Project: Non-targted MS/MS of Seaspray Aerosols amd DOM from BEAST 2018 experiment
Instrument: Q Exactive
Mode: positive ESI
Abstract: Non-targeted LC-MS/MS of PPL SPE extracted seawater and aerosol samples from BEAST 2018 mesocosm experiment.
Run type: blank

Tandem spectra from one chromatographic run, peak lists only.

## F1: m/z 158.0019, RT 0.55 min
mz,intensity
78.9967,6
97.0070,33
106.9912,38
120.0228,2
125.0017,100
130.0069,3
148.0174,5
158.0018,3

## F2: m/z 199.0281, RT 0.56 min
mz,intensity
78.9968,2
90.9761,43
97.0070,16
106.9912,32
116.9609,2
125.0017,100
130.0070,3
134.9715,4
148.0173,5
148.9762,3
158.0018,48
176.0123,40

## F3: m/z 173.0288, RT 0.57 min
mz,intensity
90.9761,3
97.0071,3
99.0026,9
122.0184,50
132.0026,12
145.0344,2
150.0132,100
173.0290,5

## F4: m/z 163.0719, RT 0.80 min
mz,intensity
79.0209,92
85.0290,11
85.0584,100
103.0393,3

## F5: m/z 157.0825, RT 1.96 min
mz,intensity
86.9725,7
88.9518,7
92.9475,14
93.0695,2
97.0641,5
97.9907,22
105.9544,4
110.9581,2
115.9633,100
116.0011,21
116.9714,3
123.9648,9
126.9546,33
133.9492,15
133.9738,47
134.0116,4
144.9651,28
151.9597,14
157.0826,73

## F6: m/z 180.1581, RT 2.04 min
mz,intensity
84.9592,7
97.9907,82
113.9631,5
116.0012,100
116.9712,4
117.9791,3
128.9500,4
129.9524,3
134.0115,21
139.0169,8
146.9608,4
147.9612,2
162.0063,5

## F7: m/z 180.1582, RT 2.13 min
mz,intensity
84.9592,6
97.9907,83
113.9633,3
116.0011,100
116.9711,5
120.0802,3
128.9505,4
129.9519,3
134.0114,18
139.0171,7
143.9960,2
146.9606,4
147.9622,4
149.0590,5
162.0069,2

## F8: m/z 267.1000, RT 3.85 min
mz,intensity
220.9048,9
226.0737,18
244.0843,100
262.0948,25
267.0992,8

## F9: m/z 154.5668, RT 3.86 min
mz,intensity
90.9472,25
108.9577,7
109.1006,3
113.9630,100
120.0562,2
129.0618,2
131.9734,54
132.0527,3
134.0536,3
143.0588,6
152.0642,2

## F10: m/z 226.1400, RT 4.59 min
mz,intensity
84.9593,41
102.9697,8
114.9556,33
115.9634,19
116.9712,27
117.9790,57
126.9547,10
132.9659,22
139.9870,14
140.9949,13
143.9580,11
143.9958,20
144.9653,10
161.9444,29
161.9686,100
162.0064,66
179.9546,23
179.9789,11
184.9596,9
184.9843,15
185.1139,26
226.1399,31

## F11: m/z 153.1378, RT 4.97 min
mz,intensity
79.9962,1
88.0038,1
89.0014,10
97.0089,1
98.0066,6
100.0135,1
101.0106,3
110.0158,1
111.0798,1
111.9676,2
112.0172,5
117.9587,2
118.9667,1
129.9781,1
135.9691,1
140.9748,1
153.1376,100

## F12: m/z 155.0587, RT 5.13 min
mz,intensity
90.9472,27
108.9576,7
113.9630,100
131.9734,58

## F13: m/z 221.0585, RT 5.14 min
mz,intensity
90.9760,5
139.0058,2
157.0163,13
174.9844,4
175.0267,100
193.0373,45
198.0424,10
216.0529,4

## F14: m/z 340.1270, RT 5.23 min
mz,intensity
299.0991,2
302.0881,3
317.1111,100
335.1214,26
340.1269,27

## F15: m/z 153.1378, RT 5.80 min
mz,intensity
79.9961,1
89.0014,10
98.0067,6
100.0137,1
101.0107,3
110.0160,1
111.9677,2
112.0173,6
117.9588,3
118.9667,1
129.9781,1
135.9693,2
140.9746,1
153.1377,100

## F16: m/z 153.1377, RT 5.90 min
mz,intensity
79.9962,1
88.0038,1
89.0014,11
98.0066,6
100.0137,1
101.0105,3
110.0157,1
111.9676,2
112.0172,6
117.9587,3
118.9665,1
129.9781,1
135.9693,2
140.9746,1
153.1376,100

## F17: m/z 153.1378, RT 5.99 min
mz,intensity
79.9962,1
88.0039,1
89.0014,12
98.0066,7
100.0136,1
101.0106,3
110.0154,1
111.9677,2
112.0172,6
117.9587,3
118.9670,1
129.9783,1
135.9694,2
140.9746,1
153.1377,100

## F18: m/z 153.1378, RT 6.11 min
mz,intensity
79.9962,1
88.0037,1
89.0014,11
98.0066,6
100.0139,1
101.0107,3
110.0154,1
111.9676,1
112.0172,6
117.9588,3
129.9783,1
135.9693,2
140.9745,1
153.1377,100

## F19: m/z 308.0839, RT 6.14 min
mz,intensity
90.0911,4
101.0592,100
115.0753,4
174.9000,2
192.9108,6
202.8951,8
210.9214,6
219.1735,22
220.9048,57
225.9116,3
238.9155,17
243.9204,17
250.9533,2
252.9249,2
261.9321,3
263.1740,2
266.9922,2

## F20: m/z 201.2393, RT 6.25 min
mz,intensity
88.9680,9
90.9472,6
107.9496,5
113.9629,6
117.1459,4
125.9602,8
128.9500,28
129.9521,23
131.9735,5
135.9445,14
136.9448,7
141.9578,5
146.9604,29
147.9623,27
153.9550,12
154.9564,7
158.9604,10
159.9619,13
170.9779,4
176.9707,5
177.9735,9
201.2395,100

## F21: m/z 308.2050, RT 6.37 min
mz,intensity
101.0592,3
123.0789,3
192.9105,9
202.8942,14
203.2288,4
210.9210,9
220.9049,100
220.9255,6
225.9080,3
238.9156,26
243.9208,25
261.9319,5
308.2072,4

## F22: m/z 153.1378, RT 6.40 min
mz,intensity
79.9960,1
88.0039,1
89.0014,12
98.0067,6
100.0136,1
101.0106,3
110.0157,1
111.9677,2
112.0172,6
117.9587,3
118.9664,1
129.9780,1
135.9694,2
140.9745,1
153.1376,100

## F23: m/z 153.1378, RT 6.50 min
mz,intensity
79.9961,1
88.0038,1
89.0015,12
98.0067,7
100.0136,1
101.0106,3
110.0159,1
111.9677,1
112.0173,7
117.9588,3
118.9669,1
129.9783,1
135.9694,2
140.9747,1
153.1378,100

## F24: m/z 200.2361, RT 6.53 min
mz,intensity
88.9679,21
90.9471,8
106.9783,5
107.9497,10
111.9837,3
114.9708,5
125.9602,16
128.9499,100
135.9445,35
146.9603,87
153.9549,29
158.9604,45
169.9762,14
176.9707,20
200.2360,13

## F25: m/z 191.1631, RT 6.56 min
mz,intensity
105.9624,100
113.9631,4
123.9728,3
131.9736,3
139.9814,3
149.9520,23
167.9626,23

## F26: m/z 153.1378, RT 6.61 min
mz,intensity
79.9962,1
88.0038,1
89.0015,11
97.0089,1
98.0067,6
100.0136,2
101.0108,3
111.9677,1
112.0173,6
117.9587,3
129.9782,1
135.9694,2
140.9746,1
153.1377,100

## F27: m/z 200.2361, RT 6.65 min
mz,intensity
88.9679,21
90.9471,7
106.9783,5
107.9497,9
108.9576,2
111.9837,3
114.9708,5
125.9602,16
128.9499,100
135.9445,36
146.9603,87
153.9549,29
158.9603,46
169.9762,13
176.9707,21
200.2359,8

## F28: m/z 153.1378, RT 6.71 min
mz,intensity
79.9961,1
88.0038,1
89.0015,13
98.0067,7
100.0136,2
101.0105,4
110.0158,1
111.9677,2
112.0172,7
117.9588,3
118.9668,1
129.9781,1
135.9693,2
140.9745,1
153.1377,100

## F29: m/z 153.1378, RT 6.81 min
mz,intensity
79.9961,1
88.0038,1
89.0015,12
98.0067,7
100.0135,2
101.0107,3
110.0159,1
111.9677,2
112.0173,7
117.9588,3
118.9668,1
129.9784,1
135.9694,2
140.9746,1
153.1377,100

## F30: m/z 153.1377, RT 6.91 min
mz,intensity
79.9962,1
88.0038,1
89.0015,13
98.0067,7
100.0137,2
101.0104,4
110.0153,1
111.9677,2
112.0172,7
117.9588,3
118.9670,1
129.9782,1
135.9693,2
140.9746,1
153.1377,100

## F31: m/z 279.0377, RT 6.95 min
mz,intensity
82.1151,4
84.9594,7
123.0798,8
149.0223,36
204.0428,4
210.8946,8
213.9212,10
214.9213,15
219.0552,15
228.9071,15
237.9069,17
237.9352,5
246.8744,4
255.8761,17
273.8888,4
279.0378,100

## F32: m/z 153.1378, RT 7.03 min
mz,intensity
79.9961,1
88.0038,1
89.0015,13
98.0067,6
100.0138,2
101.0106,4
110.0155,1
111.9677,1
112.0172,7
117.9587,3
118.9665,1
129.9780,1
135.9694,2
140.9746,1
153.1377,100

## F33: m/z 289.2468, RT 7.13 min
mz,intensity
84.9593,8
90.9763,3
121.1001,2
163.1476,5
179.9016,3
180.1737,9
181.9172,3
198.1836,3
207.8973,2
208.1688,3
219.8972,2
220.9057,3
225.9083,2
226.1790,100
237.9070,33
244.1903,9
255.9174,10
260.9224,3
265.9008,11

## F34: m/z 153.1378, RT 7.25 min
mz,intensity
79.9962,1
88.0037,1
89.0014,10
98.0067,7
100.0135,1
101.0106,3
110.0158,1
111.9677,1
112.0172,8
117.9587,3
118.9667,1
129.9782,1
135.9693,2
140.9746,1
153.1377,100

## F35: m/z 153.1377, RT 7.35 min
mz,intensity
79.9961,1
88.0039,1
89.0015,13
97.0090,1
98.0066,6
100.0136,2
101.0107,3
110.0159,1
111.9677,1
112.0172,8
117.9587,3
118.9667,1
129.9783,1
135.9693,2
140.9744,2
153.1377,100

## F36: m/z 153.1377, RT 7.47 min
mz,intensity
79.9961,1
88.0037,1
89.0014,13
98.0066,7
100.0136,2
101.0106,3
111.9677,1
112.0172,8
117.9587,4
118.9673,1
129.9783,1
135.9692,2
140.9745,1
153.1376,100

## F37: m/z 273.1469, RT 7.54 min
mz,intensity
81.0697,3
86.0597,4
100.0751,8
101.0784,4
107.0850,4
208.9539,3
255.1366,6
255.2498,100
264.1422,7
273.1448,5

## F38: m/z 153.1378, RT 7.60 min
mz,intensity
79.9962,1
88.0038,1
89.0014,13
97.0089,1
98.0066,6
100.0135,2
101.0105,4
110.0153,1
111.9676,1
112.0172,8
117.9588,3
118.9666,1
129.9785,1
135.9693,2
140.9747,1
153.1376,100

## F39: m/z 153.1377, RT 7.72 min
mz,intensity
79.9961,1
88.0038,1
89.0015,13
98.0067,7
100.0138,1
101.0107,3
110.0158,1
111.9677,1
112.0173,8
117.9588,3
118.9669,1
135.9693,2
140.9747,2
153.1377,100

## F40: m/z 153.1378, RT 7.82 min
mz,intensity
79.9961,1
88.0038,1
89.0014,13
97.0089,1
98.0067,7
100.0137,2
101.0105,4
111.9677,1
112.0172,8
117.9588,3
118.9666,1
129.9787,1
135.9693,2
140.9747,2
153.1377,100

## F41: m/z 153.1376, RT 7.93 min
mz,intensity
79.9962,1
88.0039,1
89.0015,14
98.0066,7
100.0137,2
101.0107,3
110.0157,1
111.9677,1
112.0172,8
117.9587,4
118.9668,1
135.9693,2
140.9745,2
153.1376,100

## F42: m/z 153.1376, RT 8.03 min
mz,intensity
79.9962,1
88.0037,1
89.0014,13
98.0066,7
100.0137,2
101.0106,4
110.0156,1
111.0196,1
111.9676,1
112.0172,9
117.9586,4
118.9670,1
129.9782,1
135.9692,2
140.9745,2
153.1376,100

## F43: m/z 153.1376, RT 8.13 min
mz,intensity
79.9962,1
88.0037,1
89.0014,13
98.0066,7
100.0136,2
101.0105,3
110.0154,1
111.9677,1
112.0172,8
117.9587,4
118.9666,1
121.0224,1
135.9693,2
140.9745,1
153.1376,100

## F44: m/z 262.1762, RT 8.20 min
mz,intensity
90.9760,28
175.0268,14
193.0374,8
198.0415,5
217.1614,6
238.9091,7
262.1761,100

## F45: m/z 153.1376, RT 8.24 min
mz,intensity
79.9962,1
88.0037,1
89.0014,14
98.0066,6
100.0137,1
101.0103,4
110.0159,1
111.9677,1
112.0172,9
117.9587,3
118.9665,1
135.9692,2
140.9745,1
153.1376,100

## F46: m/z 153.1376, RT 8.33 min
mz,intensity
79.9960,1
88.0039,1
89.0014,15
98.0066,7
100.0134,2
101.0105,4
110.0159,1
111.9675,1
112.0172,10
117.9587,4
118.9666,1
129.9780,1
135.9692,2
140.9744,2
153.1376,100

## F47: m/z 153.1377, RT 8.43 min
mz,intensity
79.9961,1
88.0038,1
89.0014,14
98.0066,8
100.0136,1
101.0106,4
110.0157,1
111.9678,1
112.0172,9
117.9587,4
118.9664,1
129.9783,1
135.9693,3
140.9745,1
153.1376,100

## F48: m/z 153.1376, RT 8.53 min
mz,intensity
79.9961,1
88.0036,1
89.0014,15
98.0066,7
100.0136,2
101.0104,4
110.0160,1
111.9676,1
112.0171,9
117.9587,4
118.9668,1
135.9691,2
140.9744,2
153.1376,100

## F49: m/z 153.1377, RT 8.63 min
mz,intensity
79.9960,1
88.0037,1
89.0014,14
98.0066,7
100.0137,2
101.0105,4
110.0158,1
111.9676,1
112.0172,9
117.9587,4
118.9665,1
121.0228,1
135.9692,2
140.9745,2
153.1376,100

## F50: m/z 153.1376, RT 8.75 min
mz,intensity
79.9960,1
88.0037,1
89.0014,14
98.0066,7
100.0136,2
101.0104,4
110.0159,1
111.9676,1
112.0171,9
117.9587,4
118.9665,1
135.9692,2
140.9745,2
153.1376,100

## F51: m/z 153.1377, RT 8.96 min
mz,intensity
79.9960,1
88.0038,1
89.0014,14
98.0066,7
100.0136,2
101.0105,4
110.0158,1
111.9677,1
112.0172,9
117.9586,3
118.9669,1
121.0225,1
135.9692,2
140.9745,2
153.1376,100

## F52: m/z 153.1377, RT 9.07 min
mz,intensity
79.9961,1
88.0038,1
89.0015,14
98.0067,7
100.0137,2
101.0105,4
110.0159,1
111.0196,1
111.9677,1
112.0173,10
117.9588,4
118.9667,1
135.9693,2
140.9745,1
153.1377,100

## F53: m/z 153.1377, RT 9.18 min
mz,intensity
79.9960,1
88.0038,1
89.0014,15
98.0066,8
100.0138,2
101.0106,4
110.0156,1
111.9678,1
112.0172,10
117.9587,4
118.9667,1
135.9693,3
140.9746,2
153.1376,100

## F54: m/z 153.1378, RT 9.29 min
mz,intensity
79.9961,1
88.0037,1
89.0015,15
98.0067,7
100.0138,2
101.0107,4
110.0158,1
111.9676,1
112.0172,11
117.9587,4
118.9669,1
135.9693,2
140.9747,2
153.1376,100

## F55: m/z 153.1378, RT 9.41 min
mz,intensity
79.9961,1
88.0038,1
89.0014,16
98.0066,8
100.0136,2
101.0106,4
110.0156,1
111.0198,1
111.9677,1
112.0172,12
117.9587,4
118.9666,1
121.0227,1
135.9692,3
140.9746,2
153.1376,100

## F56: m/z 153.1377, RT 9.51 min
mz,intensity
79.9961,1
88.0037,1
89.0014,15
98.0066,7
100.0137,2
101.0106,4
110.0155,1
111.0194,1
112.0172,12
117.9587,4
118.9666,1
121.0228,1
135.9692,3
140.9745,2
153.1376,100

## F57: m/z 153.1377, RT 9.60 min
mz,intensity
79.9960,1
88.0037,1
89.0014,16
98.0066,7
100.0136,2
101.0104,4
110.0154,1
111.0196,1
112.0171,12
117.9586,4
118.9667,1
121.0223,1
135.9691,2
140.9744,2
153.1375,100

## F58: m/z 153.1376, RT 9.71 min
mz,intensity
79.9960,1
88.0037,1
89.0014,15
97.0088,1
98.0066,7
100.0136,2
101.0105,4
110.0158,1
111.0196,1
112.0171,12
117.9586,4
118.9664,1
135.9691,2
140.9744,2
153.1375,100

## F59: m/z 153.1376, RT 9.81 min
mz,intensity
79.9961,1
88.0037,1
89.0014,15
97.0090,1
98.0066,7
100.0136,2
101.0106,5
110.0158,1
112.0172,12
117.9587,4
118.9668,1
135.9692,2
140.9745,2
153.1376,100

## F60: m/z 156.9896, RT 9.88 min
mz,intensity
92.9475,15
115.9633,100
116.9711,3
133.9738,45
139.0676,11
141.0470,4
156.9896,15

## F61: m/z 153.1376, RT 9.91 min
mz,intensity
79.9961,1
88.0037,1
89.0014,15
97.0087,1
98.0066,7
100.0137,1
101.0104,4
110.0156,1
111.0194,1
112.0171,12
117.9586,4
118.9665,1
135.9692,2
140.9745,2
153.1375,100

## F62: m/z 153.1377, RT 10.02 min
mz,intensity
79.9961,1
88.0037,1
89.0014,13
98.0066,7
100.0139,2
101.0105,4
110.0159,1
112.0172,12
117.9587,4
118.9666,1
135.9692,2
140.9745,2
153.1376,100

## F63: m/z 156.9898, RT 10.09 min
mz,intensity
92.9477,14
97.0646,2
110.9580,3
115.9634,100
116.9709,2
133.9739,45
139.0675,19
141.0469,5
156.9900,12
